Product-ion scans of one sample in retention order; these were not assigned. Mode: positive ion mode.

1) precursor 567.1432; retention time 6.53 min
123.068, 56
243.970, 427
258.993, 64
261.981, 62
277.004, 579
291.147, 999
567.139, 540

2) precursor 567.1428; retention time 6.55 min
123.068, 45
243.970, 362
258.994, 83
261.980, 55
277.004, 601
291.147, 999
567.140, 481

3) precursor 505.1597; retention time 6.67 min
123.068, 101
181.034, 75
215.021, 135
261.101, 46
291.147, 999
503.142, 77
505.156, 95

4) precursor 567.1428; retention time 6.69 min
123.068, 45
243.970, 394
258.993, 83
261.980, 60
277.004, 623
278.006, 70
291.147, 999
292.150, 143
567.140, 442

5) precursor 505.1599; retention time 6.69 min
123.068, 95
181.033, 73
215.021, 126
261.101, 51
291.147, 999
503.142, 138
505.157, 136

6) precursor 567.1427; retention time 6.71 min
123.068, 46
243.969, 397
244.974, 68
258.993, 74
261.980, 58
277.004, 635
278.006, 74
291.147, 999
292.150, 145
567.139, 448

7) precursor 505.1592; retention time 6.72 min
123.068, 96
181.033, 61
215.021, 131
261.101, 48
291.147, 999
317.055, 56
503.142, 222
505.153, 153

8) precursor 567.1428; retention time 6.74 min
123.068, 48
243.969, 413
258.993, 82
261.980, 61
277.004, 636
278.006, 75
291.147, 999
567.139, 420

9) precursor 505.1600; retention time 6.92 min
123.068, 136
167.019, 48
181.034, 136
215.022, 192
230.118, 58
245.105, 53
261.100, 83
275.117, 59
291.147, 999
503.142, 113
505.156, 225

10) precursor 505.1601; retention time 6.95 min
123.068, 151
167.018, 50
181.034, 152
215.022, 202
230.119, 54
261.101, 92
275.117, 84
291.147, 999
503.141, 241
505.157, 237

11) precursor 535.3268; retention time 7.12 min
197.028, 44
279.158, 999
291.147, 297

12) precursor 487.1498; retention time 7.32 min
393.139, 110
411.097, 98
426.120, 27
439.143, 111
453.108, 60
457.101, 335
471.117, 149
487.147, 999

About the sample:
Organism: Burkholderia cenocepacia
Mass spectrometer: impact II
Extract: C18 solid-phase extraction
Treatment: vehicle (DMSO)
Strain: C5424
Medium: SCFM2
Time: 48 h
Data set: Burkholderia trimethoprim SCFM2vsLB
Keywords: Burkholderia cenocepacia, artificial CF sputum media, trimethoprim
Repository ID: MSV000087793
